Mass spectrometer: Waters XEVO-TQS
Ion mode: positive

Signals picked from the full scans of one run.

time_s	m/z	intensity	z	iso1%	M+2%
25	303.644	1.0e7	-	-	-
25	683.746	7.7e6	-	-	-
25	430.201	6.5e6	-	-	-
28	140.265	7.3e6	-	-	-
28	584.853	7.3e6	-	-	-
28	487.941	6.4e6	-	-	-
38	562.129	8.4e6	-	-	-
38	628.763	6.6e6	-	-	-
38	584.917	6.1e6	-	-	-
41	473.922	7.6e6	-	-	-
41	583.893	7.3e6	-	-	-
44	518.346	8.5e6	-	-	-
44	570.451	7.8e6	-	-	-
44	628.059	6.5e6	-	-	-
44	561.873	6.3e6	-	-	-
47	628.699	6.5e6	-	-	-
51	683.938	7.9e6	-	-	-
51	570.515	7.3e6	-	-	-
51	540.878	6.6e6	-	-	-
54	474.434	8.6e6	-	-	-
54	305.692	8.0e6	-	-	-
54	539.918	7.1e6	-	-	-
54	665.696	6.2e6	-	-	-
57	528.332	7.9e6	-	-	-
60	460.415	7.6e6	-	-	-
63	326.626	7.3e6	-	-	-
73	487.941	1.5e7	-	-	-
73	489.669	8.0e6	-	-	-
73	528.524	7.9e6	-	-	-
76	752.426	1.8e7	-	-	-
76	752.490	1.2e7	-	-	-
76	621.658	1.0e7	-	-	-
76	387.888	8.4e6	-	-	-
79	474.114	8.8e6	-	-	-
82	140.265	7.7e6	-	-	-
85	628.315	7.6e6	-	-	-
85	570.387	6.7e6	-	-	-
89	606.488	1.1e7	-	-	-
89	628.251	1.0e7	-	-	-
89	584.725	9.5e6	-	-	-
92	117.985	1.1e7	-	-	-
92	118.113	8.2e6	-	-	-
92	118.177	7.6e6	-	-	-
98	460.415	9.1e6	-	-	-
101	305.692	8.8e6	-	-	-
101	750.378	8.7e6	-	-	-
101	683.810	7.6e6	-	-	-
104	460.287	1.2e7	-	-	-
104	516.554	1.1e7	-	-	-
104	622.682	1.0e7	-	-	-
104	240.586	7.7e6	-	-	-
104	570.131	6.9e6	-	-	-
104	570.195	6.8e6	-	-	-
104	683.746	6.8e6	-	-	-
104	609.945	6.7e6	-	-	-
104	346.278	6.3e6	-	-	-
108	474.306	1.6e7	-	-	-
108	474.114	1.5e7	-	-	-
108	798.319	1.4e7	-	-	-
108	798.255	1.3e7	-	-	-
108	798.063	1.3e7	-	-	-
108	798.383	1.2e7	-	-	-
108	303.644	1.2e7	-	-	-
108	797.999	1.2e7	-	-	-
108	528.204	1.2e7	-	-	-
108	430.329	1.2e7	-	-	-
108	528.588	1.1e7	-	-	-
108	459.967	1.1e7	-	-	-
108	326.433	1.0e7	-	-	-
108	711.270	1.0e7	-	-	-
108	798.447	1.0e7	-	-	-
108	528.396	9.9e6	-	-	-
108	528.652	9.9e6	-	-	-
108	528.332	9.7e6	-	-	-
108	711.334	9.6e6	-	-	-
108	528.268	9.4e6	-	-	-
108	516.618	8.9e6	-	-	-
111	570.323	8.2e6	-	-	-
114	570.579	6.7e6	-	-	-
114	542.414	6.1e6	-	-	-
117	460.223	8.8e6	-	-	-
123	430.201	6.1e6	-	-	-
127	460.352	8.2e6	-	-	-
127	665.696	6.8e6	-	-	-
127	797.935	6.0e6	-	-	-
130	460.095	7.9e6	-	-	-
130	489.669	7.3e6	-	-	-
130	325.921	6.8e6	-	-	-
133	584.661	9.5e6	-	-	-
133	488.005	7.2e6	-	-	-
133	683.938	7.1e6	-	-	-
136	460.031	8.5e6	-	-	-
136	460.480	8.1e6	-	-	-
136	684.002	7.3e6	-	-	-
136	240.586	6.9e6	-	-	-
136	487.941	6.3e6	-	-	-
139	683.746	7.8e6	-	-	-
139	570.515	6.7e6	-	-	-
142	513.737	9.5e6	-	-	-
142	628.059	6.4e6	-	-	-
149	402.611	8.9e6	-	-	-
149	606.104	7.8e6	-	-	-
149	528.140	7.8e6	-	-	-
149	430.329	7.7e6	-	-	-
152	460.543	7.1e6	-	-	-
152	798.447	7.0e6	-	-	-
152	570.323	6.8e6	-	-	-
152	496.070	6.8e6	-	-	-
155	628.507	7.8e6	-	-	-
155	517.898	6.8e6	-	-	-
161	325.985	9.3e6	-	-	-
161	798.575	7.4e6	-	-	-
165	430.265	8.3e6	-	-	-
165	562.705	6.4e6	-	-	-
168	540.046	8.8e6	-	-	-
168	584.661	8.8e6	-	-	-
168	711.334	7.5e6	-	-	-
168	628.699	6.7e6	-	-	-
171	540.942	7.8e6	-	-	-
174	401.779	8.1e6	-	-	-
174	752.362	8.1e6	-	-	-
174	473.986	8.0e6	-	-	-
174	798.639	6.4e6	-	-	-
177	516.682	7.7e6	-	-	-
177	628.635	7.4e6	-	-	-
180	334.820	7.8e6	-	-	-
180	474.562	6.5e6	-	-	-
184	711.270	7.6e6	-	-	-
184	460.223	7.0e6	-	-	-
184	797.935	6.5e6	-	-	-
187	798.447	8.1e6	-	-	-
187	583.829	7.3e6	-	-	-
187	585.045	6.2e6	-	-	-
193	326.626	8.1e6	-	-	-
193	496.134	7.8e6	-	-	-
193	533.645	7.3e6	-	-	-
193	518.602	7.2e6	-	-	-
196	460.159	7.9e6	-	-	-
203	496.070	6.8e6	-	-	-
203	460.480	6.4e6	-	-	-
206	628.059	7.8e6	-	-	-
209	584.917	8.5e6	-	-	-
209	518.154	8.2e6	-	-	-
209	516.618	7.6e6	-	-	-
209	539.982	7.3e6	-	-	-
209	518.666	6.3e6	-	-	-
209	445.693	5.9e6	-	-	-
212	539.918	8.0e6	-	-	-
212	683.874	6.9e6	-	-	-
212	534.669	6.8e6	-	-	-
215	540.814	6.9e6	-	-	-
218	460.031	7.8e6	-	-	-
218	239.754	6.0e6	-	-	-
221	798.255	8.4e6	-	-	-
221	584.981	7.8e6	-	-	-
221	628.763	7.5e6	-	-	-
221	474.562	6.4e6	-	-	-
221	473.858	5.8e6	-	-	-
225	561.937	6.0e6	-	-	-
228	460.223	6.6e6	-	-	-
231	562.705	6.7e6	-	-	-
234	496.006	7.4e6	-	-	-
234	606.040	6.4e6	-	-	-
237	583.957	7.6e6	-	-	-
237	528.396	6.8e6	-	-	-
237	460.352	6.7e6	-	-	-
240	540.878	8.5e6	-	-	-
240	606.168	7.7e6	-	-	-
240	606.552	6.7e6	-	-	-
244	584.021	8.2e6	-	-	-
244	562.578	7.8e6	-	-	-
244	628.571	6.6e6	-	-	-
244	709.477	6.2e6	-	-	-
250	539.918	7.8e6	-	-	-
250	326.561	7.1e6	-	-	-
250	334.820	6.9e6	-	-	-
250	430.329	6.8e6	-	-	-
253	606.616	7.0e6	-	-	-
253	578.708	6.5e6	-	-	-
253	798.639	5.6e6	-	-	-
259	528.652	6.8e6	-	-	-
259	140.329	6.6e6	-	-	-
259	517.962	6.5e6	-	-	-
259	534.669	6.3e6	-	-	-
259	474.626	5.9e6	-	-	-
263	628.507	7.8e6	-	-	-
266	325.985	6.2e6	-	-	-
266	798.575	5.7e6	-	-	-
269	628.891	7.3e6	-	-	-
272	402.611	7.1e6	-	-	-
272	474.562	6.9e6	-	-	-
272	711.334	6.7e6	-	-	-
275	540.046	7.3e6	-	-	-
278	752.362	7.2e6	-	-	-
278	460.159	6.6e6	-	-	-
282	528.140	5.8e6	-	-	-
285	797.935	7.6e6	-	-	-
285	446.525	7.0e6	-	-	-
288	496.518	7.0e6	-	-	-
288	628.571	6.0e6	-	-	-
291	533.645	6.7e6	-	-	-
291	516.362	6.4e6	-	-	-
291	445.693	5.9e6	-	-	-
294	180.919	6.8e6	-	-	-
294	513.737	6.2e6	-	-	-
297	555.088	6.1e6	-	-	-
297	528.524	5.4e6	-	-	-
301	584.917	8.0e6	-	-	-
301	606.104	6.6e6	-	-	-
301	325.921	6.3e6	-	-	-
301	430.457	5.8e6	-	-	-
304	181.111	6.6e6	-	-	-
304	517.898	5.8e6	-	-	-
304	540.814	5.7e6	-	-	-
307	750.378	7.6e6	-	-	-
307	430.329	6.2e6	-	-	-
307	798.703	5.8e6	-	-	-
310	430.265	6.9e6	-	-	-
310	387.888	6.8e6	-	-	-
310	584.853	6.6e6	-	-	-
310	326.561	6.5e6	-	-	-
310	474.114	6.4e6	-	-	-
310	754.666	6.3e6	-	-	-
310	430.393	5.8e6	-	-	-
313	303.644	8.3e6	-	-	-
313	496.198	7.2e6	-	-	-
316	140.329	7.7e6	-	-	-
316	518.090	6.0e6	-	-	-
320	584.149	8.9e6	-	-	-
320	123.747	7.4e6	-	-	-
320	180.983	7.4e6	-	-	-
320	754.538	6.3e6	-	-	-
320	446.525	6.3e6	-	-	-
320	578.836	6.2e6	-	-	-
320	798.639	5.9e6	-	-	-
323	518.410	8.2e6	-	-	-
323	584.021	6.2e6	-	-	-
323	180.791	5.8e6	-	-	-
323	628.123	5.6e6	-	-	-
326	606.168	6.7e6	-	-	-
326	388.144	6.6e6	-	-	-
326	666.720	6.3e6	-	-	-
326	628.763	5.5e6	-	-	-
329	711.270	6.9e6	-	-	-
329	164.786	6.5e6	-	-	-
329	528.460	6.0e6	-	-	-
329	628.571	5.6e6	-	-	-
332	139.689	1.3e7	-	-	-
332	140.265	1.1e7	-	-	-
332	181.047	6.9e6	-	-	-
332	180.919	5.9e6	-	-	-
335	139.625	1.1e7	-	-	-
335	123.939	1.0e7	-	-	-
335	124.003	9.7e6	-	-	-
335	124.259	9.1e6	-	-	-
335	584.533	9.0e6	-	-	-
335	123.811	8.3e6	-	-	-
335	518.154	6.2e6	-	-	-
335	181.239	6.2e6	-	-	-
335	496.454	6.0e6	-	-	-
339	124.131	8.8e6	-	-	-
339	165.234	7.2e6	-	-	-
339	118.433	6.3e6	-	-	-
339	516.554	5.6e6	-	-	-
339	334.820	5.3e6	-	-	-
342	139.753	1.5e7	-	-	-
342	124.067	9.4e6	-	-	-
342	139.561	9.3e6	-	-	-
342	123.875	9.1e6	-	-	-
342	165.042	7.0e6	-	-	-
342	181.175	6.7e6	-	-	-
342	180.855	5.8e6	-	-	-
345	164.914	7.9e6	-	-	-
345	606.680	5.7e6	-	-	-
348	165.170	7.5e6	-	-	-
351	181.111	6.9e6	-	-	-
351	628.123	6.6e6	-	-	-
351	622.746	6.5e6	-	-	-
354	124.195	9.5e6	-	-	-
354	474.370	6.8e6	-	-	-
354	164.850	6.6e6	-	-	-
354	123.683	6.4e6	-	-	-
354	149.996	6.2e6	-	-	-
354	752.426	6.0e6	-	-	-
354	402.611	5.7e6	-	-	-
354	628.955	5.1e6	-	-	-
358	164.978	7.7e6	-	-	-
361	562.513	7.0e6	-	-	-
361	584.917	6.2e6	-	-	-
361	164.658	5.8e6	-	-	-
364	515.978	7.1e6	-	-	-
364	584.789	6.7e6	-	-	-
364	628.635	6.4e6	-	-	-
364	798.639	6.4e6	-	-	-
364	326.561	6.2e6	-	-	-
364	711.334	5.8e6	-	-	-
364	496.006	5.5e6	-	-	-
367	562.129	8.1e6	-	-	-
367	474.498	7.0e6	-	-	-
367	584.725	6.4e6	-	-	-
367	540.686	5.7e6	-	-	-
370	150.189	6.5e6	-	-	-
370	584.853	6.3e6	-	-	-
370	798.703	5.8e6	-	-	-
373	149.804	6.6e6	-	-	-
373	150.253	6.3e6	-	-	-
373	628.571	5.9e6	-	-	-
373	518.538	5.6e6	-	-	-
373	666.720	5.6e6	-	-	-
380	150.317	6.1e6	-	-	-
383	628.187	6.6e6	-	-	-
383	539.854	6.0e6	-	-	-
386	562.065	5.9e6	-	-	-
392	388.464	6.4e6	-	-	-
395	628.635	5.3e6	-	-	-
399	562.129	6.9e6	-	-	-
402	303.644	7.9e6	-	-	-
402	584.725	7.5e6	-	-	-
402	516.362	5.6e6	-	-	-
405	628.507	6.7e6	-	-	-
405	325.985	6.2e6	-	-	-
405	473.986	5.3e6	-	-	-
408	459.839	7.4e6	-	-	-
408	628.379	7.4e6	-	-	-
411	474.370	7.1e6	-	-	-
411	474.114	6.4e6	-	-	-
411	326.433	6.1e6	-	-	-
411	623.002	5.7e6	-	-	-
411	579.028	5.4e6	-	-	-
411	652.190	4.9e6	-	-	-
414	562.578	8.0e6	-	-	-
414	388.016	7.1e6	-	-	-
414	240.522	6.4e6	-	-	-
418	583.957	6.5e6	-	-	-
418	496.198	6.5e6	-	-	-
418	358.249	6.3e6	-	-	-
418	622.875	5.7e6	-	-	-
418	474.562	5.4e6	-	-	-
421	496.262	7.7e6	-	-	-
421	578.964	6.5e6	-	-	-
424	606.424	9.2e6	-	-	-
424	606.168	8.0e6	-	-	-
424	430.265	7.5e6	-	-	-
424	326.305	6.2e6	-	-	-
427	496.390	8.1e6	-	-	-
430	628.187	7.3e6	-	-	-
430	666.720	6.7e6	-	-	-
430	752.426	6.5e6	-	-	-
430	118.433	5.8e6	-	-	-
433	606.360	7.2e6	-	-	-
433	496.326	7.2e6	-	-	-
433	387.952	7.0e6	-	-	-
433	584.789	6.0e6	-	-	-
433	607.960	5.9e6	-	-	-
433	562.642	5.8e6	-	-	-
437	628.315	7.4e6	-	-	-
437	402.611	6.7e6	-	-	-
443	518.474	8.2e6	-	-	-
443	474.242	7.6e6	-	-	-
443	623.259	7.2e6	-	-	-
443	623.194	6.3e6	-	-	-
446	240.522	7.0e6	-	-	-
446	564.370	6.4e6	-	-	-
446	622.746	6.4e6	-	-	-
446	474.498	6.0e6	-	-	-
446	540.686	5.9e6	-	-	-
449	563.986	6.8e6	-	-	-
449	628.123	6.5e6	-	-	-
452	562.129	8.7e6	-	-	-
452	518.218	8.3e6	-	-	-
452	518.282	8.2e6	-	-	-
452	518.538	7.8e6	-	-	-
452	623.067	7.5e6	-	-	-
452	622.938	7.0e6	-	-	-
452	535.245	5.9e6	-	-	-
456	711.334	8.5e6	-	-	-
456	579.220	6.8e6	-	-	-
456	584.085	6.4e6	-	-	-
456	562.065	6.4e6	-	-	-
456	606.552	6.0e6	-	-	-
456	539.854	5.9e6	-	-	-
456	540.814	5.1e6	-	-	-
459	518.090	6.8e6	-	-	-
459	584.981	5.6e6	-	-	-
459	564.050	5.3e6	-	-	-
462	520.010	5.7e6	-	-	-
465	496.198	8.9e6	-	-	-
465	666.720	8.8e6	-	-	-
465	650.590	6.8e6	-	-	-
465	667.040	6.2e6	-	-	-
468	584.661	9.2e6	-	-	-
468	608.216	7.8e6	-	-	-
468	474.434	7.6e6	-	-	-
468	711.270	7.5e6	-	-	-
468	520.267	5.9e6	-	-	-
468	652.318	5.5e6	-	-	-
468	579.348	5.5e6	-	-	-
471	561.937	6.0e6	-	-	-
475	628.251	7.2e6	-	-	-
475	562.001	6.5e6	-	-	-
